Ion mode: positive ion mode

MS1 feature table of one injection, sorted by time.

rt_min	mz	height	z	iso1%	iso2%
3.80	175.977	2.4e5	-	-	-
3.80	236.951	2.4e5	-	-	-
3.80	237.091	2.3e5	-	-	-
3.80	283.138	2.2e5	-	-	-
3.80	173.026	2.1e5	-	-	-
3.80	201.993	2.0e5	-	-	-
3.80	286.008	1.9e5	-	-	-
3.80	156.991	1.3e5	-	-	-
3.86	288.032	7.5e5	-	-	-
3.86	275.164	4.9e5	-	-	-
3.86	203.085	4.1e5	-	-	-
3.86	227.016	3.2e5	-	-	-
3.86	293.175	3.2e5	-	-	-
3.86	203.059	3.1e5	-	-	-
3.86	155.995	2.1e5	-	-	-
3.91	126.998	1.3e5	-	-	-
3.96	160.989	6.1e5	-	-	-
3.96	177.992	5.6e5	-	-	-
3.96	186.981	5.1e5	-	-	-
3.96	143.959	3.5e5	-	-	-
3.96	143.959	3.2e5	-	-	-
3.96	216.045	2.9e5	-	-	-
3.96	287.016	2.1e5	-	-	-
3.96	113.976	2.0e5	-	-	-
3.96	143.002	1.9e5	-	-	-
4.01	270.022	5.6e5	-	-	-
4.01	205.016	4.6e5	-	-	-
4.01	220.110	4.2e5	-	-	-
4.01	289.082	3.5e5	-	-	-
4.01	127.024	2.3e5	-	-	-
4.01	288.580	2.3e5	-	-	-
4.01	156.023	1.9e5	-	-	-
4.07	202.078	7.6e5	1	24	-
4.07	182.985	7.5e5	-	-	-
4.07	159.969	3.2e5	-	-	-
4.07	189.079	2.4e5	-	-	-
4.07	169.045	2.1e5	-	-	-
4.07	129.039	1.9e5	-	-	-
4.07	175.042	1.6e5	-	-	-
4.12	200.001	6.4e5	-	-	-
4.12	203.000	3.7e5	-	-	-
4.12	312.069	2.5e5	-	-	-
4.12	114.984	2.5e5	-	-	-
4.12	188.066	1.5e5	-	-	-
4.17	285.154	5.1e5	-	-	-
4.17	175.018	2.9e5	-	-	-
4.17	140.996	2.0e5	-	-	-
4.17	101.149	1.5e5	-	-	-
4.22	176.985	5.6e5	-	-	-
4.22	179.000	3.7e5	-	-	-
4.22	337.056	3.1e5	-	-	-
4.22	109.012	3.0e5	-	-	-
4.22	155.995	2.6e5	-	-	-
4.22	241.884	1.9e5	-	-	-
4.28	160.989	6.9e5	-	-	-
4.28	205.016	4.9e5	-	-	-
4.28	191.036	3.0e5	-	-	-
4.28	205.075	2.3e5	-	-	-
4.33	189.097	7.9e5	-	-	-
4.33	174.034	7.7e5	-	-	-
4.33	236.034	6.9e5	-	-	-
4.33	448.350	5.7e5	-	-	-
4.33	201.008	5.4e5	-	-	-
4.33	225.091	3.7e5	-	-	-
4.33	170.066	3.0e5	-	-	-
4.33	156.979	1.5e5	-	-	-
4.38	143.001	2.1e5	-	-	-
4.38	155.003	2.1e5	-	-	-
4.38	290.082	1.8e5	-	-	-
4.38	160.006	1.5e5	-	-	-
4.43	221.047	3.1e5	-	-	-
4.43	239.053	2.1e5	-	-	-
4.43	146.063	1.9e5	-	-	-
4.43	197.014	1.7e5	-	-	-
4.49	189.068	8.1e5	-	-	-
4.49	372.617	3.8e5	-	-	-
4.49	201.993	2.8e5	-	-	-
4.49	184.969	2.1e5	-	-	-
4.49	201.043	2.0e5	-	-	-
4.49	140.996	1.8e5	-	-	-
4.54	177.992	5.4e5	-	-	-
4.54	297.971	3.7e5	-	-	-
4.54	143.001	2.4e5	-	-	-
4.54	114.984	2.3e5	-	-	-
4.54	1499.722	1.3e5	-	-	-
4.54	1489.005	1.2e5	-	-	-
4.59	221.040	4.6e5	-	-	-
4.59	202.000	4.2e5	-	-	-
4.59	273.980	3.8e5	-	-	-
4.59	186.980	3.6e5	-	-	-
4.59	216.045	2.4e5	-	-	-
4.59	202.012	2.3e5	-	-	-
4.59	379.014	2.0e5	-	-	-
4.64	271.965	2.1e5	-	-	-
4.64	170.066	1.9e5	-	-	-
4.64	236.951	1.8e5	-	-	-
4.64	158.011	1.7e5	-	-	-
4.64	1495.369	1.4e5	-	-	-
4.64	178.037	1.3e5	-	-	-
4.64	1496.137	1.3e5	-	-	-
4.69	143.959	5.9e5	-	-	-
4.69	227.016	5.1e5	-	-	-
4.69	217.016	1.6e5	-	-	-
4.75	270.022	6.0e5	-	-	-
4.75	202.001	4.9e5	-	-	-
4.75	202.077	4.3e5	-	-	-
4.75	145.954	2.5e5	-	-	-
4.75	190.098	1.7e5	-	-	-
4.80	285.154	5.9e5	-	-	-
4.80	186.981	5.9e5	-	-	-
4.80	275.164	4.1e5	-	-	-
4.80	185.066	3.6e5	-	-	-
4.80	288.910	3.4e5	-	-	-
4.80	155.995	2.5e5	-	-	-
4.80	169.045	2.0e5	-	-	-
4.80	1490.891	1.5e5	-	-	-
4.85	218.022	6.7e5	-	-	-
4.85	288.032	6.4e5	-	-	-
4.85	200.000	6.3e5	-	-	-
4.85	253.954	4.9e5	-	-	-
4.85	172.018	3.6e5	-	-	-
4.85	145.034	2.0e5	-	-	-
4.85	179.062	1.5e5	-	-	-
4.90	189.097	8.1e5	-	-	-
4.90	110.020	6.1e5	-	-	-
4.90	177.992	5.5e5	-	-	-
4.90	189.079	3.2e5	-	-	-
4.90	203.059	2.9e5	-	-	-
4.90	145.034	1.4e5	-	-	-
4.96	176.984	4.7e5	-	-	-
4.96	556.187	4.0e5	-	-	-
4.96	347.999	3.6e5	-	-	-
4.96	433.331	2.9e5	-	-	-
4.96	365.132	2.0e5	-	-	-
5.01	203.086	7.4e5	1	25	-
5.01	191.036	2.3e5	-	-	-
5.01	188.067	2.2e5	-	-	-
5.06	159.969	4.2e5	-	-	-
5.06	305.557	3.1e5	-	-	-
5.06	243.107	2.8e5	-	-	-
5.06	205.075	1.7e5	-	-	-
5.06	157.977	1.3e5	-	-	-
5.11	200.000	7.9e5	-	-	-
5.11	176.984	5.4e5	-	-	-
5.11	367.047	4.9e5	-	-	-
5.11	203.000	4.9e5	-	-	-
5.11	227.016	4.3e5	-	-	-
5.11	414.060	3.7e5	-	-	-
5.11	216.045	3.2e5	-	-	-
5.11	373.118	2.9e5	-	-	-
5.11	280.097	2.7e5	-	-	-
5.11	262.050	2.5e5	-	-	-
5.11	201.993	2.0e5	-	-	-
5.11	185.985	2.0e5	-	-	-
5.17	218.043	4.8e5	-	-	-
5.17	220.003	3.4e5	-	-	-
5.17	178.985	2.0e5	-	-	-
5.22	391.284	4.7e5	-	-	-
5.22	135.945	2.8e5	-	-	-
5.22	146.063	1.8e5	-	-	-
5.27	285.154	5.4e5	-	-	-
5.27	145.596	4.5e5	-	-	-
5.27	275.164	3.8e5	-	-	-
5.27	323.963	3.1e5	-	-	-
5.27	220.042	2.9e5	-	-	-
5.27	290.082	2.7e5	-	-	-
5.27	293.175	2.4e5	-	-	-
5.27	142.979	2.1e5	-	-	-
5.32	236.034	6.7e5	-	-	-
5.32	273.980	3.2e5	-	-	-
5.37	219.019	3.2e5	-	-	-
5.37	225.091	2.9e5	-	-	-
5.37	204.017	2.7e5	-	-	-
5.37	203.996	2.5e5	-	-	-
5.37	175.977	2.5e5	-	-	-
5.37	322.915	2.2e5	-	-	-
5.37	222.043	2.0e5	-	-	-
5.37	193.052	1.9e5	-	-	-
5.37	161.969	1.8e5	-	-	-
5.43	219.027	5.9e5	-	-	-
5.43	186.981	4.8e5	-	-	-
5.43	143.959	4.2e5	-	-	-
5.43	221.047	3.6e5	-	-	-
5.43	305.952	3.2e5	-	-	-
5.43	185.985	2.3e5	-	-	-
5.43	457.154	2.2e5	-	-	-
5.43	170.066	2.0e5	-	-	-
5.43	145.034	1.7e5	-	-	-
5.43	219.048	1.7e5	-	-	-
5.43	190.098	1.6e5	-	-	-
5.43	159.982	1.6e5	-	-	-
5.48	118.943	3.6e5	-	-	-
5.48	114.984	2.8e5	-	-	-
5.48	237.959	2.4e5	-	-	-
5.48	144.958	2.2e5	-	-	-
5.48	155.995	2.1e5	-	-	-
5.48	307.190	1.8e5	-	-	-
5.48	330.079	1.7e5	-	-	-
5.48	219.028	1.7e5	-	-	-
5.53	179.000	4.8e5	-	-	-
5.53	236.951	2.2e5	-	-	-
5.53	147.050	1.7e5	-	-	-
5.58	227.016	5.8e5	-	-	-
5.58	182.985	5.4e5	-	-	-
5.58	130.979	2.3e5	-	-	-
5.58	197.014	2.0e5	-	-	-
5.64	186.981	6.9e5	-	-	-
5.64	177.992	6.0e5	-	-	-
5.64	172.018	5.4e5	-	-	-
5.64	457.155	4.3e5	-	-	-
5.64	143.959	4.0e5	-	-	-
5.64	202.001	3.8e5	-	-	-
5.64	205.075	2.5e5	-	-	-
5.64	237.091	1.9e5	-	-	-
5.69	288.032	6.5e5	-	-	-
5.69	203.000	4.3e5	-	-	-
5.69	159.969	3.7e5	-	-	-
5.69	288.910	2.7e5	-	-	-
5.69	456.151	2.4e5	-	-	-
5.74	160.990	7.6e5	-	-	-
5.74	200.000	6.9e5	-	-	-
5.74	253.954	6.8e5	-	-	-
5.74	216.028	5.0e5	-	-	-
5.74	205.016	4.8e5	-	-	-
5.74	134.987	4.0e5	-	-	-
5.74	225.091	3.5e5	-	-	-
5.74	211.092	2.1e5	-	-	-
5.79	219.031	5.3e5	-	-	-
5.79	186.058	4.2e5	-	-	-
5.79	143.002	2.5e5	-	-	-
5.85	204.090	7.5e5	-	-	-
5.85	231.549	3.6e5	-	-	-
5.85	188.083	2.2e5	-	-	-
5.85	170.066	1.7e5	-	-	-
5.90	232.550	4.7e5	-	-	-
5.90	158.011	2.4e5	-	-	-
5.95	424.170	3.9e5	-	-	-
5.95	231.048	3.7e5	-	-	-
5.95	270.035	3.4e5	-	-	-
5.95	261.030	2.8e5	-	-	-
5.95	310.056	2.1e5	-	-	-
6.00	405.165	8.1e5	-	-	-
6.00	203.586	7.3e5	-	-	-
6.00	464.094	5.4e5	-	-	-
6.00	231.052	5.1e5	-	-	-
6.00	306.000	5.1e5	-	-	-
6.00	232.049	4.7e5	-	-	-
6.00	459.091	3.7e5	-	-	-
6.00	208.550	3.6e5	-	-	-
6.00	215.575	3.1e5	-	-	-
6.00	231.046	2.6e5	-	-	-
6.00	137.058	2.2e5	-	-	-
6.06	385.055	7.2e5	-	-	-
6.06	496.547	6.9e5	-	-	-
6.06	431.130	6.7e5	-	-	-
6.06	214.127	6.7e5	-	-	-
6.06	446.108	6.6e5	-	-	-
6.06	430.144	6.2e5	-	-	-
6.06	415.090	5.6e5	-	-	-
6.06	108.067	5.6e5	-	-	-
6.06	108.068	5.2e5	-	-	-
6.06	261.030	5.2e5	-	-	-
6.06	219.126	5.2e5	-	-	-
6.06	429.575	5.2e5	-	-	-
6.06	231.047	4.7e5	-	-	-
6.06	231.550	4.7e5	-	-	-
6.06	260.528	4.1e5	-	-	-
6.06	446.122	3.5e5	-	-	-
6.06	232.129	2.8e5	-	-	-
6.06	230.543	2.7e5	-	-	-
6.06	101.105	2.7e5	-	-	-
6.06	343.983	1.8e5	-	-	-
6.06	155.090	1.8e5	-	-	-
6.11	215.576	6.8e5	-	-	-
6.11	202.099	4.7e5	-	-	-
6.11	198.102	3.5e5	-	-	-
6.11	197.100	3.2e5	-	-	-
6.11	255.968	3.2e5	-	-	-
6.11	218.122	2.1e5	-	-	-
6.11	219.125	2.0e5	-	-	-
6.16	202.016	7.3e5	-	-	-
6.16	298.016	6.3e5	-	-	-
6.16	225.091	4.2e5	-	-	-
6.16	273.980	3.0e5	-	-	-
6.16	202.099	2.8e5	-	-	-
6.16	135.945	2.2e5	-	-	-
6.16	154.087	1.9e5	-	-	-
6.16	175.041	1.4e5	-	-	-
6.21	1491.921	2.3e5	-	-	-
6.21	176.984	2.3e5	-	-	-
6.21	118.943	2.2e5	-	-	-
6.26	270.022	4.4e5	-	-	-
6.26	130.979	2.0e5	-	-	-
6.26	201.043	1.8e5	-	-	-
6.26	203.971	1.5e5	-	-	-
6.32	236.034	7.8e5	-	-	-
6.32	158.973	6.2e5	-	-	-
6.32	285.154	4.6e5	-	-	-
6.32	170.066	2.2e5	-	-	-
6.32	236.951	1.7e5	-	-	-
6.37	253.954	5.4e5	-	-	-
6.37	227.016	4.7e5	-	-	-
6.37	145.954	1.9e5	-	-	-
6.37	234.018	1.9e5	-	-	-
6.42	219.027	5.6e5	-	-	-
6.42	225.091	3.5e5	-	-	-
6.42	143.959	3.4e5	-	-	-
6.42	189.079	3.4e5	-	-	-
6.42	159.969	3.3e5	-	-	-
6.42	134.987	2.6e5	-	-	-
6.42	262.013	2.0e5	-	-	-
6.42	1489.876	1.8e5	-	-	-
6.47	189.097	7.5e5	-	-	-
6.47	273.980	3.6e5	-	-	-
6.47	280.097	2.8e5	-	-	-
6.47	175.977	2.7e5	-	-	-
6.47	135.945	2.6e5	-	-	-
6.47	220.003	2.4e5	-	-	-
6.47	237.959	2.2e5	-	-	-
6.47	155.995	1.9e5	-	-	-
6.47	143.002	1.9e5	-	-	-
6.53	202.001	4.0e5	-	-	-
6.53	172.018	2.6e5	-	-	-
6.53	158.011	2.5e5	-	-	-
6.53	179.000	2.5e5	-	-	-
6.58	391.284	3.7e5	-	-	-
6.58	323.963	3.2e5	-	-	-
6.58	134.987	2.9e5	-	-	-
6.58	185.985	2.0e5	-	-	-
6.58	237.091	1.6e5	-	-	-
6.58	178.985	1.5e5	-	-	-
6.63	143.959	4.0e5	-	-	-
6.63	243.107	1.9e5	-	-	-
6.63	214.090	1.5e5	-	-	-
6.68	288.032	6.6e5	-	-	-
6.68	205.016	5.1e5	-	-	-
6.68	176.984	3.8e5	-	-	-
6.68	143.959	3.1e5	-	-	-
6.68	203.059	2.8e5	-	-	-
6.68	135.945	2.5e5	-	-	-
6.68	214.090	2.2e5	-	-	-
6.68	156.990	1.4e5	-	-	-
6.68	144.958	1.4e5	-	-	-
6.74	182.985	7.3e5	-	-	-
6.74	160.990	6.4e5	-	-	-
6.74	288.910	3.1e5	-	-	-
6.74	303.010	2.8e5	-	-	-
6.74	220.043	2.7e5	-	-	-
6.74	188.067	2.7e5	-	-	-
6.74	433.331	2.6e5	-	-	-
6.74	130.979	2.1e5	-	-	-
6.74	173.026	1.8e5	-	-	-
6.74	161.970	1.7e5	-	-	-
6.79	186.058	4.9e5	-	-	-
6.79	219.031	4.5e5	-	-	-
6.79	273.980	4.4e5	-	-	-
6.79	285.154	4.2e5	-	-	-
6.79	159.969	3.5e5	-	-	-
6.79	271.965	2.4e5	-	-	-
6.79	184.969	2.2e5	-	-	-
6.79	239.053	1.9e5	-	-	-
6.79	179.000	1.7e5	-	-	-
6.79	183.078	1.6e5	-	-	-
6.84	219.027	5.6e5	-	-	-
6.84	186.981	5.1e5	-	-	-
6.84	202.001	3.1e5	-	-	-
6.84	216.045	3.0e5	-	-	-
6.84	379.014	2.9e5	-	-	-
6.84	169.045	2.6e5	-	-	-
6.84	337.056	2.4e5	-	-	-
6.84	293.175	2.2e5	-	-	-
6.84	175.018	2.0e5	-	-	-
6.84	170.066	1.9e5	-	-	-
6.89	200.001	6.4e5	-	-	-
6.89	275.164	4.3e5	-	-	-
6.89	234.018	3.2e5	-	-	-
6.89	221.047	2.7e5	-	-	-
6.89	203.081	2.0e5	-	-	-
6.95	420.319	5.5e5	-	-	-
6.95	300.606	3.0e5	-	-	-
6.95	175.018	3.0e5	-	-	-
6.95	145.034	1.9e5	-	-	-
7.00	297.577	7.7e5	-	-	-
7.00	341.037	6.9e5	-	-	-
7.00	216.028	4.9e5	-	-	-
7.00	219.031	4.9e5	-	-	-
7.00	520.095	3.8e5	-	-	-
7.05	384.207	6.9e5	-	-	-
7.05	185.066	3.9e5	-	-	-
7.05	175.977	3.1e5	-	-	-
7.05	252.011	2.4e5	-	-	-
7.05	139.963	2.0e5	-	-	-
7.05	220.042	1.9e5	-	-	-
7.10	270.022	4.6e5	-	-	-
7.10	220.003	3.1e5	-	-	-
7.10	157.083	2.0e5	-	-	-
7.10	116.049	1.6e5	-	-	-
7.21	182.985	7.9e5	-	-	-
7.21	219.019	5.8e5	-	-	-
7.21	176.985	5.6e5	-	-	-
